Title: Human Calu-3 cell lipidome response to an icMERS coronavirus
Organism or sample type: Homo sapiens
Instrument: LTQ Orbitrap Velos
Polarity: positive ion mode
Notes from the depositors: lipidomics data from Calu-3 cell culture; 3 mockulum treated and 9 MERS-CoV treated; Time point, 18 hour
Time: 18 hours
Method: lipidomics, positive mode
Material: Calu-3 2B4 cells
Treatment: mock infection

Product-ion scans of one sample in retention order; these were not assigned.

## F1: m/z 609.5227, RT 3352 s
- large, 30-100%: 279.1884; 591.5547
- medium, 10-30%: 305.2540; 269.1937; 355.0712
- small, 0-10%: 311.2208; 573.6375; 285.2180; 517.5222; 535.5906; 287.1864; 213.1953; 185.1723; 293.2701

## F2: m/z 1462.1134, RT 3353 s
- large, 30-100%: 885.6935; 884.6858
- medium, 10-30%: 744.7628; 718.8585
- small, 0-10%: 308.1234; 886.8505; 692.6855; 732.9417; 1178.7938

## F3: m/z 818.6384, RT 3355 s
- large, 30-100%: 184.0497; 760.7324
- medium, 10-30%: 633.7560; 759.6594; 677.5979
- small, 0-10%: 552.5628; 619.7077; 758.6710; 800.5870; 695.5837; 635.6166; 720.7560; 506.5786; 632.6804

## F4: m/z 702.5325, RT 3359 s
- large, 30-100%: 365.3275; 364.3429; 366.3138
- medium, 10-30%: 684.6572; 338.3451; 339.3391; 337.3364
- small, 0-10%: 561.6531; 683.6732; 363.4231

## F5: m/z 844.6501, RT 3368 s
- large, 30-100%: 786.6421; 785.6574; 659.7076
- medium, 10-30%: 183.9795
- small, 0-10%: 784.5892; 657.7286; 703.8685; 661.6241; 633.7538; 536.4792; 562.8597; 801.6115; 645.6678; 604.3674

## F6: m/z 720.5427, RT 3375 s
- large, 30-100%: 184.0733
- medium, 10-30%: 579.5260; 185.0769
- small, 0-10%: 186.0779; 578.5242; 577.5197

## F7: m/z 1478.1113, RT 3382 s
- large, 30-100%: 718.6882; 719.7134; 761.8024; 760.7289; 786.7354
- medium, 10-30%: 787.7472; 693.8560; 732.7704; 775.6936; 692.7217; 717.4189; 1420.2867; 733.8671; 774.6819

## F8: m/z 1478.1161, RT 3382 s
- large, 30-100%: 718.6729; 760.6392; 692.7086
- medium, 10-30%: 786.7826; 774.8444; 744.7959; 943.8298; 1419.2800
- small, 0-10%: 732.7451; 969.6998; 716.7304; 800.9244; 761.7648; 717.8486

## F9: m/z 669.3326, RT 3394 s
- large, 30-100%: 652.2621; 295.2757
- medium, 10-30%: 339.9784
- small, 0-10%: 277.3030; 650.9396; 649.9017

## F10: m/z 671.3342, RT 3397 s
- large, 30-100%: 654.2550; 295.2532
- medium, 10-30%: 297.3217; 296.2530; 342.0767
- small, 0-10%: 340.0569; 277.3016; 341.1128

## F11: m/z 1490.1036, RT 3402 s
- large, 30-100%: 604.6205; 603.6613; 745.6056; 744.6108; 746.6929; 760.7693
- medium, 10-30%: 605.6821; 730.5719; 704.6982; 786.8108
- small, 0-10%: 758.7260; 774.6879; 748.6284; 770.7206

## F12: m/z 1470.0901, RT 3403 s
- large, 30-100%: 603.7165; 744.6637; 726.7434
- medium, 10-30%: 364.2529; 966.8342; 585.7845; 743.8385; 735.6904; 734.6444; 762.8383
- small, 0-10%: 919.6304; 719.8210; 720.6722; 363.2661

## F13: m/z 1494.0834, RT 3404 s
- large, 30-100%: 760.6237; 734.6295; 761.6488; 735.6264
- medium, 10-30%: 733.6410; 748.6595; 774.7432; 732.6746; 762.7083; 775.6925
- small, 0-10%: 1436.1792; 749.7687; 776.8009; 944.8104

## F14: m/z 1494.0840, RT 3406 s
- large, 30-100%: 760.6062; 734.6477; 733.6458; 732.6525; 761.7228
- medium, 10-30%: 774.7646; 762.6631; 943.8123
- small, 0-10%: 1435.2518; 750.6747; 744.5651; 748.6982; 747.8193; 917.7926

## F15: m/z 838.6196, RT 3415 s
- large, 30-100%: 183.9931
- medium, 10-30%: 185.0028; 653.6994
- small, 0-10%: 185.9838

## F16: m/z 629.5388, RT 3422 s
- large, 30-100%: 342.3096; 341.3336; 343.2889
- small, 0-10%: 270.2006; 269.2195; 203.0919; 271.2693; 204.1308; 396.3564; 344.2534

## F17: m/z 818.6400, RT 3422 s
- large, 30-100%: 633.6165; 759.5366; 677.5724
- medium, 10-30%: 183.9431; 775.6680
- small, 0-10%: 760.6032; 720.6516; 619.5641; 634.2336; 635.6074; 552.4474

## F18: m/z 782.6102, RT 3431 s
- large, 30-100%: 723.6158; 184.0144
- medium, 10-30%: 599.6250
- small, 0-10%: 627.6427; 641.6337; 722.8817

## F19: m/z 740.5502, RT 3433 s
- large, 30-100%: 681.5747
- medium, 10-30%: 379.3299; 378.3324; 380.3286
- small, 0-10%: 722.7187; 362.3455; 599.6575; 363.3377; 361.3245

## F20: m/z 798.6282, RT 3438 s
- large, 30-100%: 184.0099; 738.6475; 739.6315
- medium, 10-30%: 184.9999; 755.5723
- small, 0-10%: 614.6060; 737.7678; 657.6656; 615.6191; 185.9949

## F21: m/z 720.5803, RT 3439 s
- large, 30-100%: 184.0240
- medium, 10-30%: 185.0111
- small, 0-10%: 479.4139; 186.0193; 480.4017; 478.4102

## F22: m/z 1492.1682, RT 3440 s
- large, 30-100%: 774.6742; 718.6317
- medium, 10-30%: 732.6930; 788.6852
- small, 0-10%: 957.7089; 901.7246; 1433.1538; 748.7488; 760.6699; 744.7029

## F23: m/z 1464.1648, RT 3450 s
- large, 30-100%: 720.6530; 744.6396; 745.6688; 719.6721; 718.6665
- medium, 10-30%: 746.6605; 758.6854; 734.6969; 1405.1849
- small, 0-10%: 927.7645; 733.6722; 759.7056; 732.6406; 928.7189

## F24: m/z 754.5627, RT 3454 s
- large, 30-100%: 365.3168; 364.3227; 366.3164; 390.3496; 391.3557; 736.6732
- medium, 10-30%: 389.3488; 613.6737
- small, 0-10%: 695.6088; 735.7458; 392.3523; 267.3103; 266.2819; 711.5934

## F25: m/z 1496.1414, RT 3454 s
- large, 30-100%: 184.0732
- medium, 10-30%: 185.0763
- small, 0-10%: 124.9999; 1486.9956; 344.6705; 824.0043; 653.2115; 230.0618; 1181.1405; 624.7403; 1187.8473; 1437.7103; 132.8792; 747.5528

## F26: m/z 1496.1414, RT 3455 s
- large, 30-100%: 721.6719; 722.7060; 775.6941; 720.7209; 776.7515; 774.8277
- medium, 10-30%: 777.6966; 723.7445; 1137.7679; 735.7057; 789.7502; 790.7615; 736.7964
- small, 0-10%: 959.8021

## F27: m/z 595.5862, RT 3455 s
- large, 30-100%: 355.0625; 537.5499; 577.4955
- small, 0-10%: 281.0582; 221.0203; 311.3372; 578.3330; 353.3939

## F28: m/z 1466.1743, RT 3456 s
- large, 30-100%: 184.0732
- medium, 10-30%: 185.0762; 124.9997
- small, 0-10%: 544.3055; 1059.0894; 1122.9951; 407.9145; 115.0790; 259.2647; 99.0082; 429.1666; 107.1028; 1423.1514; 121.0064

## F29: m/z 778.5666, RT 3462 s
- large, 30-100%: 393.3633; 390.3566; 392.3661; 394.3646; 760.6899; 386.3472
- medium, 10-30%: 389.4019; 385.3470; 387.3415; 759.7120; 184.0286
- small, 0-10%: 637.7714; 185.0264; 186.0468

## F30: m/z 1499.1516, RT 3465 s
- large, 30-100%: 1138.3654; 1126.9351; 723.6738; 721.7119; 1112.0227; 722.8071
- medium, 10-30%: 1139.1031; 735.8259; 776.8668; 872.0903; 777.8004; 1216.5613; 847.5271; 754.3484

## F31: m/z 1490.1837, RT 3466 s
- large, 30-100%: 746.6429; 744.6417; 745.6613
- medium, 10-30%: 758.6494; 720.6218; 760.6584
- small, 0-10%: 770.6699; 927.6863; 929.6467; 1431.1284; 759.6451; 928.7159

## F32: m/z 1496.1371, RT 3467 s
- large, 30-100%: 748.6975; 721.6687; 747.7091; 775.7112; 720.6555; 749.7076; 774.6589; 746.7566; 722.6465
- medium, 10-30%: 776.6755; 762.7010; 761.6821; 1436.3455
- small, 0-10%: 763.9071

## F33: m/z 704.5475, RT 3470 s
- large, 30-100%: 365.3110; 364.3384; 366.2953; 686.6542
- medium, 10-30%: 340.3353; 339.3288; 341.3443
- small, 0-10%: 685.7117; 391.3228; 390.3594; 392.3161; 184.0528

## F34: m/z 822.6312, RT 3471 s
- large, 30-100%: 183.9852
- medium, 10-30%: 763.6064; 184.9638
- small, 0-10%: 639.6170; 185.9609

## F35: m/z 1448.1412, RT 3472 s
- large, 30-100%: 746.6747
- medium, 10-30%: 745.7191; 603.5709; 604.6576; 744.7385
- small, 0-10%: 703.7321; 969.1464; 605.6597; 702.6737; 704.7096; 968.0948

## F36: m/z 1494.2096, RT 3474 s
- large, 30-100%: 747.6725; 746.6493; 748.6658
- medium, 10-30%: 761.6779; 760.6699
- small, 0-10%: 930.7185; 929.7830; 762.6965; 931.7172; 1434.1301; 1435.1934; 720.7444; 749.6496

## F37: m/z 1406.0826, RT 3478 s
- large, 30-100%: 703.5715; 702.5908; 364.2349; 704.5864; 925.7948
- medium, 10-30%: 365.2711; 926.8208; 562.5634; 339.3646; 340.3302; 561.6501
- small, 0-10%: 563.6071; 924.6117; 685.6859

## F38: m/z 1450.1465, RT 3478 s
- large, 30-100%: 747.6566; 748.6411; 746.6565
- small, 0-10%: 702.5987; 1391.1550; 732.7893; 744.7556; 745.6385; 718.7010; 724.8580; 603.6569; 970.9493; 705.5287

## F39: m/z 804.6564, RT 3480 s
- large, 30-100%: 605.6080; 419.3516; 746.6685
- medium, 10-30%: 418.3356; 420.3547; 635.5718; 619.5708; 386.2877
- small, 0-10%: 786.6407; 387.2700; 385.3102; 745.7452; 663.5920; 184.0514

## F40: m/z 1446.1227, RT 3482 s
- large, 30-100%: 744.7026; 603.6411
- medium, 10-30%: 702.7802
- small, 0-10%: 966.8400; 743.8612; 364.4034; 702.1299; 742.4380

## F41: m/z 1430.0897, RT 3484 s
- large, 30-100%: 728.5370; 702.5690; 950.8213; 390.2667
- medium, 10-30%: 339.2614; 364.2553; 587.6105
- small, 0-10%: 561.5668; 710.6271; 726.6351; 729.1495; 684.6200; 462.3873

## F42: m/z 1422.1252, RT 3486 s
- large, 30-100%: 720.6986
- medium, 10-30%: 719.7026; 577.5953; 578.6521; 718.7471
- small, 0-10%: 579.6756; 702.6741; 703.6734; 942.2139; 364.4015; 1404.2318; 942.9955; 746.6344; 721.3998

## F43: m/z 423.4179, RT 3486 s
- large, 30-100%: 369.4330
- medium, 10-30%: 349.4181
- small, 0-10%: 331.4121; 351.4084

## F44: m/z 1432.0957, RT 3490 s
- large, 30-100%: 729.5568; 728.5361; 703.6341; 730.5961; 702.5770; 390.2771; 704.5492; 952.9211; 951.8308
- medium, 10-30%: 391.2916; 364.2446; 339.3070; 950.9531; 365.2106

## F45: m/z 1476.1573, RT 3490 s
- large, 30-100%: 744.7609; 732.6251; 746.6831; 758.6865; 773.5387
- medium, 10-30%: 706.5697; 730.5679; 772.6918; 915.8657; 720.4924; 1416.4602; 718.6510
- small, 0-10%: 927.9358; 744.0833

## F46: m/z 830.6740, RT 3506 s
- large, 30-100%: 645.6704; 771.5981; 631.7747; 184.0449; 689.6600
- medium, 10-30%: 812.7454; 787.5953; 772.7639; 605.7127; 631.0837; 445.4651; 444.4128
- small, 0-10%: 470.4680; 773.7692

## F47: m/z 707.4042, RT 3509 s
- large, 30-100%: 351.3549; 690.2963; 184.0012; 322.0154
- medium, 10-30%: 333.3506; 566.7155; 609.5816; 587.5975; 583.5781; 565.5999
- small, 0-10%: 561.7100; 564.6644; 688.8815; 441.2053

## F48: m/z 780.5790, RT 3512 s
- large, 30-100%: 393.3387; 392.3366; 394.3341; 388.3361; 600.6500; 762.6644
- medium, 10-30%: 389.3541; 387.3345; 419.3721; 618.6862; 761.6257; 639.6717; 418.4071; 721.5974

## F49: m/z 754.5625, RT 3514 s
- large, 30-100%: 393.3737; 392.3713; 394.3637
- medium, 10-30%: 736.6762; 362.3346; 363.3318; 361.3730
- small, 0-10%: 613.6741; 735.6946; 390.3354

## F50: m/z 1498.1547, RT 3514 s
- large, 30-100%: 734.7830; 735.7079; 762.6093; 736.8612; 778.9637; 750.5992; 744.8648; 728.8221; 970.9388; 1439.2609; 749.8212; 746.5878; 777.6576; 724.0330

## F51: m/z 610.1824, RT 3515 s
- large, 30-100%: 355.0699
- medium, 10-30%: 221.0844; 281.0512; 415.0369
- small, 0-10%: 299.0617; 400.9846; 285.0096; 149.0448; 239.0950; 266.9990; 489.0555; 147.0656; 418.9951

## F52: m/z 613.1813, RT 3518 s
- large, 30-100%: 357.0673; 358.0675; 356.0701; 355.0696; 221.0840; 149.0446; 222.0848
- medium, 10-30%: 287.0066; 403.9823; 286.0096; 223.0803; 285.0096; 283.0485; 402.9816

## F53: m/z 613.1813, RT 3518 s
- large, 30-100%: 357.0669; 358.0486; 356.0838; 355.0855
- medium, 10-30%: 580.1525
- small, 0-10%: 596.1048; 373.1028; 374.0623; 283.0322; 221.0279; 372.0896; 282.0140; 222.9944; 222.0248

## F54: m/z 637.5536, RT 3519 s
- large, 30-100%: 307.3208
- medium, 10-30%: 619.6680; 581.4519
- small, 0-10%: 305.3127; 311.2950; 289.3512; 333.4069; 313.2351; 187.1647; 563.6832; 601.7436; 185.1256; 293.3414

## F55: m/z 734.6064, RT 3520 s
- large, 30-100%: 184.0125
- medium, 10-30%: 294.3160

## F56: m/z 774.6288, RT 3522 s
- large, 30-100%: 183.9735; 731.5559
- medium, 10-30%: 184.9772
- small, 0-10%: 633.5894; 185.9597; 774.6255; 651.5859; 414.3357

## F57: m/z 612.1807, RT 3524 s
- large, 30-100%: 357.0672; 355.0695; 356.0700; 221.0841
- medium, 10-30%: 149.0446; 285.0092; 402.9822; 281.0509; 287.0070; 283.0479; 223.0803; 266.9987; 299.0610; 417.0343

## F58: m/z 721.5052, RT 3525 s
- large, 30-100%: 184.0544
- medium, 10-30%: 581.6609; 185.0351; 580.7452
- small, 0-10%: 663.5621; 186.0118

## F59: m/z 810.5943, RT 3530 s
- large, 30-100%: 627.5316; 146.9817; 751.5238; 605.5503; 810.5974; 184.0732
- small, 0-10%: 467.2533

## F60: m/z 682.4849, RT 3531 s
- large, 30-100%: 665.6118; 664.7562; 584.6542; 562.7148; 537.6132
- medium, 10-30%: 625.8900; 427.5140; 559.6743; 280.1392; 297.3167; 283.3044; 203.1418
- small, 0-10%: 308.1945; 343.2955
